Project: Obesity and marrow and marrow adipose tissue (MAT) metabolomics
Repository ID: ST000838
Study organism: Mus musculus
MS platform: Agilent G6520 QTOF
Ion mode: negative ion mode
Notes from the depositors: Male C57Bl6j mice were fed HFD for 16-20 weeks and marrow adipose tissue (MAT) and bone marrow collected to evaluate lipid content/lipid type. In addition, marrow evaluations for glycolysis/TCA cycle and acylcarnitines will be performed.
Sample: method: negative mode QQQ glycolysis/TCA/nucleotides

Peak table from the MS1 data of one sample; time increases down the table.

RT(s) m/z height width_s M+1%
407 171.1 3.1e2 7 -
408 503.3 3.2e2 13 -
411 339.0 5.5e2 74 -
411 325.2 2.8e2 11 -
413 270.9 2.8e2 4 -
414 292.9 8.0e2 16 -
415 160.8 9.7e2 54 -
415 329.1 3.7e2 29 -
415 470.3 3.1e2 18 -
415 396.9 3.1e2 9 -
416 258.9 9.3e2 96 -
416 154.9 5.4e2 88 -
418 134.9 7.9e2 21 -
418 487.3 4.6e2 123 -
418 249.1 4.5e2 30 -
418 269.2 3.4e2 35 -
418 209.9 3.1e2 17 -
418 277.1 3.0e2 7 -
419 253.2 5.4e2 54 -
419 195.8 4.4e2 22 -
419 311.2 4.3e2 14 -
419 136.9 3.8e2 11 -
420 130.1 2.9e2 9 -
424 272.9 6.0e2 12 -
425 336.9 6.1e2 69 -
430 137.0 3.8e2 10 -
431 470.3 3.0e2 16 -
439 980.0 2.7e2 13 -
440 248.0 4.9e2 59 -
441 257.9 3.4e2 8 -
452 194.9 5.2e2 27 -
452 195.8 3.0e2 21 -
453 154.9 4.1e2 12 -
455 173.0 9.1e2 10 -
457 261.1 6.1e2 38 -
458 164.8 3.6e2 6 -
459 112.1 4.8e2 10 -
463 209.9 3.8e2 9 -
465 329.1 2.9e2 9 -
466 253.2 5.9e2 20 -
466 277.1 3.8e2 7 -
468 366.9 3.8e2 16 -
472 241.2 4.7e2 80 -
473 154.9 3.3e2 6 -
476 329.1 3.4e2 7 -
479 330.9 3.8e2 12 -
480 347.0 3.1e2 13 -
485 470.3 3.2e2 7 -
486 268.9 3.6e2 11 -
487 253.2 6.2e2 15 -
487 248.0 5.5e2 68 -
487 171.1 4.0e2 14 -
490 487.3 4.2e2 39 -
495 277.1 5.7e2 72 -
495 312.9 4.3e2 37 -
496 116.1 9.5e2 13 -
496 130.1 4.9e2 24 -
497 621.3 3.7e2 40 -
498 470.3 4.0e2 11 -
499 129.0 3.6e2 6 -
501 329.1 4.2e2 8 -
502 280.2 4.4e2 12 -
503 227.2 6.7e2 40 -
503 152.9 2.9e2 6 -
505 209.9 2.6e2 8 -
506 316.1 3.8e2 18 -
506 326.0 3.2e2 6 -
507 134.9 6.6e2 45 -
507 101.0 4.9e2 42 -
507 154.9 3.8e2 12 -
507 366.9 3.6e2 15 -
507 169.0 3.3e2 18 -
510 345.1 6.3e2 80 -
514 59.0 4.2e2 10 -
517 327.0 6.1e2 127 -
521 327.0 4.8e2 5 -
522 268.9 4.4e2 43 -
523 169.0 5.7e2 5 -
523 253.2 5.1e2 13 -
523 171.1 4.7e2 7 -
524 261.1 6.2e2 59 -
524 621.3 3.2e2 4 -
525 154.9 4.7e2 8 -
525 303.2 3.9e2 18 -
525 195.8 3.6e2 16 -
526 980.0 4.0e2 77 -
527 241.2 5.8e2 74 -
527 331.0 3.4e2 10 -
527 329.1 3.1e2 22 -
527 312.9 2.9e2 6 -
529 250.0 6.0e2 28 -
530 327.0 9.0e2 9 -
530 141.0 6.2e2 27 -
530 282.3 6.1e2 120 -
530 194.9 4.1e2 12 -
530 316.1 3.1e2 13 -
530 276.0 2.6e2 10 -
532 253.2 7.4e2 10 -
532 112.1 6.7e2 83 -
533 117.0 3.6e2 11 -
